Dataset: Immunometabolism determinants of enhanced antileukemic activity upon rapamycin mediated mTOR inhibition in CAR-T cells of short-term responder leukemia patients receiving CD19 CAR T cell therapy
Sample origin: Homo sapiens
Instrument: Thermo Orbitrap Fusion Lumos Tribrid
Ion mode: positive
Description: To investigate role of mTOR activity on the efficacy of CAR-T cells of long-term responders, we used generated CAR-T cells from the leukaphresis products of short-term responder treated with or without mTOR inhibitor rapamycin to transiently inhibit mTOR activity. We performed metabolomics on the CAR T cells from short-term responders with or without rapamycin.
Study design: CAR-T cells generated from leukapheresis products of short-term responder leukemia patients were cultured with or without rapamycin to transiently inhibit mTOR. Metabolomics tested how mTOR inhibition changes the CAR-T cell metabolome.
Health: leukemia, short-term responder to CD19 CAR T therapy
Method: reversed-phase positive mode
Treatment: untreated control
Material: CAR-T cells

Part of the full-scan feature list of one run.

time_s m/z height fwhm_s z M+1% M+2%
384 140.9820 2.9e5 6 - - -
385 115.9700 3.1e5 18 - - -
388 102.9702 7.7e5 6 - - -
388 126.9505 4.5e5 27 - - -
388 137.1325 6.7e5 19 - - -
388 281.0509 5.7e5 238 - - -
388 139.1118 2.9e5 182 - - -
389 115.9700 3.3e5 17 - - -
394 153.1274 1.2e6 235 - - -
394 113.9637 1.2e6 10 - - -
394 123.0804 4.5e5 18 - - -
396 128.0192 4.3e5 6 - - -
397 102.9703 8.0e5 9 - - -
401 213.9227 6.7e5 161 - - -
404 113.9637 1.2e6 37 - - -
404 125.9862 8.3e5 22 - - -
404 107.9504 5.2e5 6 - - -
404 115.9700 3.3e5 4 - - -
404 140.9821 2.9e5 11 - - -
405 102.9702 7.9e5 9 - - -
407 107.9504 5.5e5 6 - - -
407 137.1324 6.7e5 4 - - -
407 194.9435 4.1e5 165 - - -
407 143.9590 3.5e5 39 - - -
408 118.9426 2.1e6 102 - - -
411 126.9505 4.6e5 25 - - -
411 137.1325 6.5e5 9 - - -
411 115.9700 3.1e5 8 - - -
414 128.0192 4.2e5 4 - - -
414 143.9968 3.0e5 159 - - -
415 163.9403 2.2e6 68 - - -
415 123.0804 4.4e5 28 - - -
416 102.9702 8.1e5 6 - - -
418 128.0192 4.6e5 7 - - -
418 125.9862 8.2e5 8 - - -
421 107.9504 5.3e5 4 - - -
421 126.9505 5.0e5 8 - - -
422 102.9702 8.1e5 10 - - -
423 374.0986 1.7e6 288 - - -
423 153.9559 3.6e5 220 - - -
423 115.9700 3.1e5 15 - - -
423 107.9504 5.3e5 3 - - -
426 118.9426 2.2e6 50 - - -
426 144.9611 1.1e6 169 - - -
426 137.1325 7.0e5 10 - - -
426 373.0806 6.6e5 287 - - -
426 225.0431 5.6e5 228 - - -
426 375.0953 5.4e5 278 - - -
426 128.0192 4.3e5 3 - - -
426 146.9375 3.9e5 215 - - -
426 101.0961 2.9e5 112 - - -
426 125.9862 8.2e5 12 - - -
428 107.9504 5.3e5 7 - - -
428 137.1324 6.4e5 4 1 16 -
430 102.9702 7.9e5 6 - - -
431 298.0828 4.9e5 263 - - -
432 137.1325 6.6e5 7 - - -
433 126.9505 4.6e5 7 - - -
433 128.0192 4.4e5 4 - - -
437 107.9504 5.7e5 12 - - -
437 118.0862 1.5e6 14 - - -
437 125.9862 7.9e5 17 - - -
437 123.0804 4.4e5 9 - - -
441 328.1392 4.6e5 30 - - -
441 128.0192 3.9e5 2 - - -
441 110.0087 3.0e5 34 - - -
442 137.1325 6.5e5 6 - - -
442 115.9700 3.0e5 7 - - -
444 331.1476 3.9e5 28 - - -
445 137.1325 6.8e5 4 - - -
446 107.9504 5.2e5 2 - - -
447 351.1243 4.1e5 30 1 18 -
447 136.9532 6.1e5 74 - - -
447 128.0192 4.4e5 5 - - -
447 204.9279 3.8e5 171 - - -
447 115.9700 3.1e5 7 - - -
447 371.1291 2.9e5 160 1 27 -
448 113.9637 1.1e6 15 - - -
449 137.1325 6.5e5 4 - - -
449 293.1216 3.5e5 32 1 23 -
449 140.9820 2.9e5 4 1 15 -
450 125.9862 7.7e5 2 - - -
450 128.0192 4.4e5 11 - - -
450 149.0449 3.8e5 85 - - -
451 126.9505 5.3e5 42 - - -
451 143.9590 3.3e5 50 - - -
452 102.9702 8.0e5 5 - - -
453 164.9481 4.2e5 158 - - -
454 224.0634 6.4e5 212 - - -
454 123.0804 4.2e5 12 - - -
454 299.0619 1.2e6 302 - - -
454 140.9820 3.1e5 5 - - -
456 299.0796 3.4e5 233 - - -
456 115.9700 3.2e5 4 - - -
459 137.1324 6.7e5 5 - - -
459 123.0804 4.3e5 25 - - -
459 140.9820 3.0e5 6 - - -
459 107.9504 5.1e5 4 - - -
465 137.1325 6.7e5 6 - - -
467 128.0192 4.7e5 7 - - -
467 136.9532 4.6e5 17 - - -
467 110.0087 2.9e5 18 - - -
470 140.9821 4.0e5 12 - - -
471 137.1325 6.1e5 12 - - -
473 102.9702 5.1e5 4 - - -
474 137.9869 5.2e5 181 - - -
476 102.9702 4.3e5 2 - - -
477 118.0862 1.5e6 55 - - -
477 140.9820 4.5e5 6 1 10 -
477 153.1274 1.1e6 36 - - -
477 137.9868 6.1e5 7 - - -
478 102.9702 3.8e5 3 - - -
480 132.0036 3.2e5 15 - - -
482 102.9703 3.3e5 11 - - -
482 125.9862 9.2e5 23 1 4 -
482 128.0192 5.4e5 17 - - -
482 130.9664 5.2e5 3 - - -
482 140.9820 4.5e5 4 - - -
483 110.0087 3.8e5 25 - - -
484 137.1325 5.8e5 3 - - -
485 123.0804 4.8e5 6 - - -
486 128.0192 4.7e5 3 - - -
488 125.9862 8.4e5 9 - - -
488 217.9596 4.5e5 76 - - -
490 123.0804 7.7e5 4 - - -
490 128.0192 5.1e5 7 - - -
491 137.1325 4.8e5 9 - - -
491 135.9453 4.2e5 3 - - -
493 152.0473 6.2e5 224 - - -
493 130.9664 5.7e5 10 - - -
495 116.9662 9.9e5 6 - - -
495 236.9388 7.6e5 88 - - -
495 130.9664 6.0e5 12 - - -
495 140.9821 5.5e5 38 - - -
495 128.0193 4.0e5 14 - - -
496 113.9637 2.1e6 16 - - -
496 182.9852 1.2e6 65 - - -
496 138.9860 6.6e5 53 - - -
496 122.0964 2.9e5 19 - - -
496 110.0087 2.9e5 21 - - -
496 123.0804 1.3e6 18 1 10 -
496 132.0036 3.7e5 17 - - -
497 137.9869 7.8e5 9 - - -
499 125.9862 8.0e5 5 - - -
500 116.9662 8.4e5 17 - - -
500 137.1325 4.3e5 4 - - -
501 137.9870 7.8e5 47 - - -
501 141.9787 5.5e5 79 - - -
501 130.0079 4.1e5 26 - - -
501 132.0036 3.9e5 8 - - -
501 150.0142 3.2e5 73 - - -
501 118.0862 1.5e6 18 - - -
503 122.0964 3.9e5 5 - - -
504 151.0353 4.0e5 65 - - -
504 167.9771 1.3e6 75 - - -
507 130.0079 3.7e5 5 - - -
507 128.9508 9.7e5 57 1 3 -
507 198.1601 6.4e5 22 - - -
507 130.9664 6.1e5 27 - - -
511 132.0036 4.1e5 6 - - -
512 125.9862 8.5e5 17 - - -
512 137.1325 3.8e5 7 - - -
512 130.0079 3.4e5 7 - - -
512 178.1227 1.3e6 23 - - -
512 990.3487 3.2e5 5 2 70 -
513 132.0036 3.7e5 3 - - -
516 132.0035 3.8e5 2 - - -
517 123.0804 4.9e5 6 - - -
517 130.0079 3.5e5 16 - - -
518 138.9860 5.5e5 30 - - -
519 132.0035 3.9e5 3 - - -
519 125.9862 7.5e5 2 - - -
522 434.1226 4.2e5 6 1 21 -
522 238.1439 3.0e5 6 - - -
523 123.0804 4.8e5 5 - - -
524 125.9862 7.6e5 9 - - -
524 140.9821 4.3e5 15 - - -
524 137.1325 3.6e5 13 - - -
525 128.9507 9.1e5 9 - - -
525 158.0029 8.0e5 70 - - -
525 113.9637 2.2e6 32 - - -
531 329.1425 1.0e6 5 1 16 -
532 123.0997 6.4e5 9 - - -
533 242.1000 4.7e5 4 1 11 -
533 128.9507 8.4e5 3 - - -
533 123.0804 4.1e5 4 - - -
534 125.9862 7.4e5 9 - - -
535 138.0914 8.0e5 4 - - -
535 354.5789 3.0e5 6 2 21 -
536 130.9664 5.2e5 7 - - -
538 247.1666 9.7e5 10 1 13 -
538 138.0914 9.5e5 13 1 9 -
538 167.0128 3.3e5 46 - - -
538 113.9637 2.1e6 10 - - -
538 128.9507 8.4e5 12 - - -
539 140.9820 3.9e5 9 - - -
540 132.0035 3.5e5 4 - - -
541 125.9862 7.1e5 3 - - -
545 137.0463 4.9e5 4 - - -
545 123.0804 4.3e5 15 - - -
